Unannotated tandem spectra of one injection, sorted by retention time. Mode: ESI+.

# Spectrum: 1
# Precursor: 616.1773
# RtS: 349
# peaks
> (269.940,1)
> (289.941,1)
> (331.957,1)
> (393.971,2)
> (413.978,1)
> (415.973,1)
> (455.991,1)
> (475.989,1)
> (477.989,2)
> (498.152,2)
> (540.005,5)
> (543.154,1)
> (555.167,3)
> (556.166,1)
> (557.164,36)
> (558.018,1)
> (558.093,1)
> (558.167,11)
> (559.170,2)
> (614.182,7)
> (616.177,100)
$$$$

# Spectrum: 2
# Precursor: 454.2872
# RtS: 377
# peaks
> (71.085,2)
> (95.086,3)
> (97.102,1)
> (109.101,4)
> (124.018,2)
> (139.111,2)
> (184.073,2)
> (239.241,2)
> (244.085,3)
> (253.072,1)
> (255.233,100)
> (256.236,19)
> (257.241,4)
> (280.268,3)
> (282.279,4)
> (311.260,12)
> (312.262,4)
> (313.276,52)
> (314.279,12)
> (315.277,3)
> (374.326,2)
> (454.289,4)
$$$$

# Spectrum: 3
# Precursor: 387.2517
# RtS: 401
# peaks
> (70.065,2)
> (88.077,4)
> (95.086,1)
> (114.092,10)
> (132.103,83)
> (133.107,6)
> (150.114,8)
> (283.264,100)
> (284.268,17)
> (285.272,1)
> (387.251,4)
$$$$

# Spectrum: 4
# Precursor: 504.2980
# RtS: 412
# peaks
> (102.092,9)
> (103.097,1)
> (142.086,2)
> (146.972,1)
> (222.042,1)
> (283.265,100)
> (284.268,24)
> (285.274,2)
> (341.306,2)
> (380.314,6)
> (381.320,2)
> (504.298,26)
$$$$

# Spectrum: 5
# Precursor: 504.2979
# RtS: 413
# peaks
> (102.092,10)
> (103.095,1)
> (120.967,1)
> (142.083,1)
> (146.973,1)
> (222.041,3)
> (283.265,100)
> (284.268,20)
> (285.270,3)
> (341.306,4)
> (380.313,6)
> (381.318,2)
> (461.265,1)
> (504.297,28)
$$$$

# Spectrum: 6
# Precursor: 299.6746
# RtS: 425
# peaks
> (86.097,8)
> (104.109,46)
> (112.993,22)
> (118.920,12)
> (125.000,18)
> (131.001,25)
> (136.931,16)
> (149.014,27)
> (154.943,35)
> (162.945,10)
> (172.953,36)
> (180.958,10)
> (184.074,100)
> (190.964,32)
> (198.969,25)
> (210.971,12)
> (216.980,35)
> (228.981,10)
> (240.102,9)
> (246.991,14)
> (258.038,9)
$$$$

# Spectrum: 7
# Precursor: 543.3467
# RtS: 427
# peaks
> (85.098,1)
> (86.097,5)
> (104.108,35)
> (105.110,1)
> (146.983,18)
> (164.995,2)
> (184.075,3)
> (216.979,1)
> (221.020,1)
> (341.306,22)
> (342.308,3)
> (443.252,2)
> (461.264,1)
> (477.222,2)
> (487.281,100)
> (488.284,16)
> (489.287,1)
> (495.243,1)
> (506.288,1)
> (506.370,3)
> (513.812,1)
> (543.346,2)
$$$$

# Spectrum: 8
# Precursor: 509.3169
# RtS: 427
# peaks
> (184.074,6)
> (206.142,3)
> (309.280,47)
> (310.283,5)
> (311.292,3)
> (336.319,4)
> (339.297,3)
> (367.322,23)
> (507.324,25)
> (509.316,100)
$$$$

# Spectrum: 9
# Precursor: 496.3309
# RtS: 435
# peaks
> (184.075,5)
> (258.103,4)
> (283.265,50)
> (284.269,10)
> (297.206,3)
> (297.280,100)
> (298.282,27)
> (496.333,12)
$$$$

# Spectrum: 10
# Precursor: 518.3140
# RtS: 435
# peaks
> (102.091,19)
> (116.108,16)
> (184.074,16)
> (283.262,63)
> (284.266,33)
> (297.281,100)
> (298.284,17)
> (518.314,51)
$$$$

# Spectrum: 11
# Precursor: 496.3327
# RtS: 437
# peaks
> (157.104,7)
> (184.076,12)
> (258.102,5)
> (283.264,100)
> (284.269,16)
> (297.281,11)
> (298.284,5)
> (496.333,25)
$$$$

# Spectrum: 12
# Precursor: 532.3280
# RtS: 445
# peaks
> (102.093,14)
> (184.073,5)
> (311.296,100)
> (312.297,28)
> (408.341,11)
> (530.410,4)
> (532.329,23)
$$$$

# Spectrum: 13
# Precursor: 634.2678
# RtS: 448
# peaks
> (137.063,5)
> (142.940,8)
> (184.074,26)
> (204.030,18)
> (311.296,100)
> (312.299,13)
> (341.303,10)
> (368.356,23)
> (477.363,11)
> (510.286,34)
> (511.290,7)
> (634.270,36)
$$$$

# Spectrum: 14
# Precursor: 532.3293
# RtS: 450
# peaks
> (102.092,13)
> (142.085,2)
> (146.973,1)
> (222.042,2)
> (311.296,100)
> (312.299,24)
> (313.301,3)
> (408.346,6)
> (409.351,2)
> (532.329,35)
$$$$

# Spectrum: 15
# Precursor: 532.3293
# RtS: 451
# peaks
> (102.092,13)
> (142.086,2)
> (146.973,1)
> (222.043,2)
> (311.296,100)
> (312.299,22)
> (313.303,2)
> (408.347,6)
> (409.351,2)
> (532.329,30)
$$$$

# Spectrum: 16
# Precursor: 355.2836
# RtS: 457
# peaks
> (109.102,5)
> (184.075,12)
> (355.283,100)
$$$$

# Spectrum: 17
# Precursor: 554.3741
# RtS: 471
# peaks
> (86.095,2)
> (184.073,3)
> (299.199,9)
> (311.295,2)
> (417.317,2)
> (504.343,2)
> (551.356,2)
> (552.405,2)
> (554.373,100)
$$$$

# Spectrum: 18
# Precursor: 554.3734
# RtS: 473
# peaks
> (184.078,3)
> (389.249,3)
> (478.331,2)
> (554.373,100)
$$$$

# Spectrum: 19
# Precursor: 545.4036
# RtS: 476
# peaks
> (116.108,3)
> (184.074,5)
> (311.296,12)
> (312.304,3)
> (389.249,1)
> (422.361,2)
> (505.335,1)
> (543.314,2)
> (545.404,100)
$$$$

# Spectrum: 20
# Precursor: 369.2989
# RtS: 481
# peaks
> (264.270,4)
> (311.298,14)
> (312.298,5)
> (369.298,100)
$$$$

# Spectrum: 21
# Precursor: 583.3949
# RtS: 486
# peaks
> (184.074,2)
> (226.959,1)
> (487.318,1)
> (583.394,100)
$$$$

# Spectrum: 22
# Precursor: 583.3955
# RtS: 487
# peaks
> (184.074,2)
> (447.290,1)
> (581.370,1)
> (583.397,100)
$$$$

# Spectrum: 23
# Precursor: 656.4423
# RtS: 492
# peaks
> (184.074,6)
> (653.405,10)
> (654.401,7)
> (654.614,4)
> (656.442,100)
$$$$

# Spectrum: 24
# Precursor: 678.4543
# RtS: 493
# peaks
> (184.075,28)
> (311.295,8)
> (495.407,6)
> (676.434,8)
> (678.455,100)
$$$$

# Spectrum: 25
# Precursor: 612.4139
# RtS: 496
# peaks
> (117.092,3)
> (255.232,5)
> (283.263,5)
> (612.414,100)
$$$$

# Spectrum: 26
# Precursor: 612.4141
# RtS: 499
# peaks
> (255.233,3)
> (283.264,3)
> (389.248,2)
> (505.335,1)
> (612.415,100)
$$$$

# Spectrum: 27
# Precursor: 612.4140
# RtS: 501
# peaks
> (255.236,3)
> (283.263,3)
> (389.252,1)
> (447.294,2)
> (563.372,1)
> (612.414,100)
$$$$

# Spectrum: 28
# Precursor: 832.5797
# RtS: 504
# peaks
> (86.098,3)
> (125.001,2)
> (146.983,14)
> (184.074,100)
> (185.076,5)
> (207.999,2)
> (627.534,4)
> (628.541,2)
> (646.485,2)
> (649.516,13)
> (650.520,6)
> (651.460,3)
> (651.531,5)
> (653.473,2)
> (773.508,11)
> (774.512,5)
> (775.450,2)
> (775.516,2)
> (776.459,2)
> (829.548,2)
> (830.557,6)
> (832.580,19)
$$$$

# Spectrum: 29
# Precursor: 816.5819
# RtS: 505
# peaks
> (86.096,3)
> (146.982,7)
> (184.074,100)
> (185.078,7)
> (186.078,2)
> (341.305,2)
> (611.542,2)
> (628.539,3)
> (629.477,4)
> (630.478,5)
> (631.491,2)
> (633.522,4)
> (753.462,2)
> (754.470,5)
> (755.475,2)
> (757.515,15)
> (758.518,7)
> (759.523,2)
> (813.544,6)
> (814.549,3)
> (814.636,2)
> (816.585,12)
$$$$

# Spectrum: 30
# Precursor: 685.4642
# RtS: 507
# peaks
> (184.075,3)
> (311.296,20)
> (312.299,6)
> (317.212,4)
> (398.365,7)
> (682.429,2)
> (682.631,8)
> (683.408,3)
> (683.442,3)
> (683.640,5)
> (685.463,100)
$$$$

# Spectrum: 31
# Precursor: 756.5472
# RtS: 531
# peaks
> (86.096,3)
> (125.000,2)
> (146.982,16)
> (184.073,100)
> (185.076,3)
> (239.237,1)
> (551.502,6)
> (552.508,2)
> (573.483,6)
> (574.486,2)
> (613.550,1)
> (697.473,8)
> (698.480,4)
> (756.548,11)
$$$$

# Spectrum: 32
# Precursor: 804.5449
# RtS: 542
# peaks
> (86.097,5)
> (124.999,2)
> (146.981,21)
> (164.992,2)
> (184.073,100)
> (185.076,3)
> (313.274,2)
> (489.235,2)
> (599.499,6)
> (600.500,3)
> (621.481,23)
> (622.485,11)
> (623.489,2)
> (625.510,2)
> (745.474,20)
> (746.476,10)
> (747.481,3)
> (749.506,2)
> (782.559,1)
> (783.562,1)
> (802.577,1)
> (804.546,27)
$$$$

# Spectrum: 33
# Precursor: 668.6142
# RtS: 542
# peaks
> (283.262,100)
> (284.265,18)
> (285.268,1)
> (311.205,1)
> (311.294,98)
> (312.297,20)
> (313.300,2)
> (668.614,39)
$$$$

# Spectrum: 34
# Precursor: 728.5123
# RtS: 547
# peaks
> (86.096,3)
> (123.117,2)
> (124.998,2)
> (146.982,18)
> (184.073,100)
> (211.202,2)
> (337.272,5)
> (339.282,2)
> (361.270,3)
> (362.277,4)
> (523.469,7)
> (542.477,3)
> (544.501,4)
> (545.452,9)
> (546.439,3)
> (585.517,4)
> (667.480,2)
> (668.496,5)
> (669.443,10)
> (670.442,5)
> (725.508,3)
> (725.544,3)
$$$$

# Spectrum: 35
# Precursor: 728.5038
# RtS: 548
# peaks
> (86.098,3)
> (146.981,17)
> (184.073,100)
> (337.272,5)
> (339.289,2)
> (361.272,2)
> (362.277,2)
> (523.471,5)
> (524.471,2)
> (542.490,2)
> (544.503,3)
> (545.450,6)
> (546.456,3)
> (585.515,3)
> (666.478,2)
> (668.493,3)
> (669.439,8)
> (670.441,4)
> (725.492,2)
> (725.547,2)
> (725.840,2)
> (728.496,57)
$$$$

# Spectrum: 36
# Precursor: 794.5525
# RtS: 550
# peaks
> (86.097,4)
> (146.981,10)
> (184.073,100)
> (185.076,6)
> (599.500,2)
> (611.461,10)
> (612.467,4)
> (613.471,3)
> (621.479,2)
> (651.530,20)
> (652.532,11)
> (653.544,2)
> (655.563,10)
> (656.564,4)
> (723.490,2)
> (733.504,4)
> (735.452,7)
> (736.463,5)
> (737.468,2)
> (745.471,2)
> (782.560,6)
> (792.575,6)
$$$$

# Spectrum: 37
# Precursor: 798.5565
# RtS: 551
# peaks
> (86.097,4)
> (146.982,14)
> (184.073,100)
> (185.074,5)
> (313.271,2)
> (341.302,2)
> (599.500,4)
> (611.459,3)
> (612.464,4)
> (613.472,3)
> (621.481,14)
> (655.561,8)
> (656.566,5)
> (736.457,4)
> (737.473,2)
> (745.471,12)
> (782.560,5)
> (783.562,2)
> (795.522,3)
> (796.536,6)
> (796.613,2)
> (798.548,4)
$$$$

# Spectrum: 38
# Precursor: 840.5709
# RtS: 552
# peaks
> (86.095,3)
> (146.982,6)
> (184.073,100)
> (185.076,8)
> (653.545,5)
> (654.550,2)
> (655.482,4)
> (655.559,2)
> (657.500,10)
> (658.509,4)
> (661.473,3)
> (779.476,2)
> (781.491,12)
> (782.502,5)
> (782.556,3)
> (783.514,2)
> (836.609,3)
> (837.554,3)
> (837.608,5)
> (838.540,4)
> (838.600,3)
> (840.565,11)
$$$$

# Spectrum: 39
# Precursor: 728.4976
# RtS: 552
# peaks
> (86.097,4)
> (124.999,2)
> (146.980,19)
> (184.072,100)
> (185.075,2)
> (337.273,3)
> (338.277,2)
> (339.288,2)
> (389.251,2)
> (523.469,7)
> (524.471,3)
> (545.449,9)
> (546.452,4)
> (585.514,3)
> (587.531,2)
> (666.480,2)
> (668.497,2)
> (669.442,11)
> (670.447,5)
> (671.444,1)
> (725.549,1)
> (728.495,86)
$$$$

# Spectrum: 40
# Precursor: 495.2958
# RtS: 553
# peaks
> (184.072,1)
> (495.296,100)
$$$$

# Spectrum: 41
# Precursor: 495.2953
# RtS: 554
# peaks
> (85.100,1)
> (184.069,1)
> (242.283,2)
> (270.316,2)
> (495.295,100)
$$$$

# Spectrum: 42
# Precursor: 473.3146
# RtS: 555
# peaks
> (249.067,23)
> (305.129,54)
> (306.133,17)
> (339.326,5)
> (361.192,100)
> (362.193,18)
> (417.249,26)
> (418.254,5)
> (473.312,8)
$$$$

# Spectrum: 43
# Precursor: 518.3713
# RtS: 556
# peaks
> (305.131,20)
> (306.125,4)
> (361.153,6)
> (361.191,100)
> (362.193,27)
> (417.252,61)
> (418.258,22)
> (451.375,11)
> (473.316,26)
> (474.317,6)
$$$$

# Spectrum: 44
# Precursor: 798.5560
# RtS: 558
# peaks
> (86.095,3)
> (124.998,2)
> (146.981,18)
> (184.073,100)
> (185.076,5)
> (599.499,6)
> (611.457,2)
> (612.464,4)
> (613.471,2)
> (615.486,3)
> (621.480,22)
> (655.561,12)
> (656.560,4)
> (736.455,3)
> (739.482,3)
> (745.472,13)
> (756.537,2)
> (780.547,4)
> (782.563,4)
> (795.518,2)
> (796.536,3)
> (798.555,6)
$$$$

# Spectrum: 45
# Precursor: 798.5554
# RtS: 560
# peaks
> (86.096,5)
> (125.001,2)
> (146.981,18)
> (184.072,100)
> (185.076,7)
> (313.271,2)
> (599.501,6)
> (611.460,2)
> (612.464,4)
> (613.472,2)
> (615.491,3)
> (621.478,22)
> (655.559,12)
> (656.562,4)
> (736.456,4)
> (737.461,3)
> (739.470,2)
> (745.472,12)
> (780.547,3)
> (782.565,3)
> (796.542,2)
> (798.549,5)
$$$$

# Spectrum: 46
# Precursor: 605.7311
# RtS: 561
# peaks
> (184.074,11)
> (602.464,7)
> (605.726,100)
$$$$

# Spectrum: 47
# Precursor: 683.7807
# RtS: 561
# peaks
> (283.259,5)
> (297.277,20)
> (298.283,5)
> (311.293,79)
> (312.297,23)
> (398.359,13)
> (683.779,100)
$$$$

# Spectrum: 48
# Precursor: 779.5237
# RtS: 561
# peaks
> (86.096,3)
> (124.998,2)
> (146.981,24)
> (164.992,2)
> (184.072,100)
> (185.075,5)
> (467.248,1)
> (577.515,8)
> (578.517,2)
> (599.496,14)
> (600.499,4)
> (723.487,16)
> (724.490,5)
> (779.525,2)
$$$$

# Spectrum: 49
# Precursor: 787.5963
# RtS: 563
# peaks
> (86.096,2)
> (125.000,2)
> (146.981,11)
> (184.072,100)
> (185.076,11)
> (186.077,2)
> (578.520,2)
> (579.521,1)
> (600.498,3)
> (601.503,3)
> (603.525,2)
> (605.543,1)
> (651.527,1)
> (724.488,3)
> (725.493,4)
> (783.563,3)
> (784.565,9)
> (785.569,2)
> (787.595,2)
$$$$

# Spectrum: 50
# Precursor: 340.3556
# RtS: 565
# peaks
> (88.076,18)
> (338.338,4)
> (340.355,100)
$$$$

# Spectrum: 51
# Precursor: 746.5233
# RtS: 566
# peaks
> (86.097,2)
> (117.089,2)
> (145.101,2)
> (146.983,2)
> (164.006,3)
> (184.072,100)
> (185.072,5)
> (186.079,2)
> (203.178,1)
> (447.288,3)
> (505.322,2)
> (563.368,2)
> (603.528,4)
> (604.521,2)
> (605.543,3)
> (679.452,2)
> (737.511,2)
> (744.463,2)
> (744.579,7)
$$$$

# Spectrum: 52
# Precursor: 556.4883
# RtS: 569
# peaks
> (158.963,6)
> (171.137,41)
> (172.140,6)
> (199.167,83)
> (200.173,17)
> (227.201,25)
> (228.198,5)
> (255.229,30)
> (283.260,100)
> (284.265,21)
> (311.288,38)
> (312.298,11)
> (556.485,39)
$$$$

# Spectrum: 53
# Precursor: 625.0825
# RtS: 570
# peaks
> (331.948,1)
> (393.967,2)
> (413.972,1)
> (415.968,2)
> (455.982,2)
> (475.987,2)
> (477.985,4)
> (539.999,11)
> (541.004,1)
> (558.010,4)
> (622.022,100)
> (623.025,17)
> (625.075,3)
$$$$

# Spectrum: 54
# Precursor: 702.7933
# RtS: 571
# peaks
> (124.997,3)
> (184.033,2)
> (184.072,100)
> (185.074,5)
> (223.062,2)
> (226.952,4)
> (285.011,3)
> (299.060,5)
> (311.293,4)
> (312.296,7)
> (313.271,3)
> (313.298,4)
> (314.306,2)
> (337.275,4)
> (339.288,4)
> (355.066,4)
> (356.067,3)
> (359.028,2)
> (429.082,2)
> (699.646,2)
> (700.651,2)
> (702.794,30)
$$$$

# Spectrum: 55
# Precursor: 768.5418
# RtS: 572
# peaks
> (109.100,4)
> (146.981,28)
> (184.072,100)
> (185.077,7)
> (203.178,5)
> (267.267,5)
> (341.301,19)
> (342.304,8)
> (361.269,5)
> (599.501,6)
> (625.501,4)
> (627.528,76)
> (628.531,34)
> (629.535,8)
> (697.471,6)
> (707.487,8)
> (708.490,4)
> (723.485,6)
> (756.538,12)
> (766.164,5)
> (766.508,7)
> (766.561,8)
$$$$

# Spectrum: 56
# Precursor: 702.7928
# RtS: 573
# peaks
> (124.998,2)
> (184.072,100)
> (185.074,7)
> (223.063,2)
> (226.947,4)
> (285.010,2)
> (297.081,2)
> (299.062,2)
> (311.294,3)
> (312.296,8)
> (313.275,3)
> (313.298,5)
> (314.297,3)
> (337.269,3)
> (339.285,4)
> (355.072,2)
> (359.021,3)
> (364.258,2)
> (563.528,2)
> (699.549,3)
> (699.650,3)
> (702.788,35)
$$$$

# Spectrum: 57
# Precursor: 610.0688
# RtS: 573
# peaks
> (255.231,7)
> (282.274,6)
> (283.262,7)
> (299.301,4)
> (310.306,6)
> (327.336,7)
> (565.568,6)
> (610.065,100)
$$$$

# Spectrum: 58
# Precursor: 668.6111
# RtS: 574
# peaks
> (283.261,100)
> (284.265,18)
> (285.268,2)
> (311.292,94)
> (312.295,19)
> (313.297,2)
> (666.484,1)
> (668.612,45)
$$$$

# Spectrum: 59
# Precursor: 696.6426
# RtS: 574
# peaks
> (184.072,1)
> (309.276,1)
> (311.291,100)
> (312.295,20)
> (313.299,2)
> (696.643,26)
$$$$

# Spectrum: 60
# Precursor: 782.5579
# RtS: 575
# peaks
> (86.096,10)
> (146.981,84)
> (164.991,6)
> (184.072,100)
> (185.075,5)
> (467.247,2)
> (575.496,10)
> (576.502,4)
> (577.512,17)
> (578.516,8)
> (597.479,15)
> (598.480,7)
> (599.493,30)
> (600.496,12)
> (721.469,18)
> (722.473,7)
> (723.484,32)
> (724.487,14)
> (725.489,3)
> (780.542,26)
> (780.838,3)
> (782.557,55)
$$$$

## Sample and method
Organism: Mus musculus
MS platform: impact
Preparation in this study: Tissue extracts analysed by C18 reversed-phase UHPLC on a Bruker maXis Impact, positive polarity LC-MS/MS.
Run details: treatment: Trichomonas colonization; material: uterus; method: C18 RP-UHPLC positive maXis Impact
Keywords: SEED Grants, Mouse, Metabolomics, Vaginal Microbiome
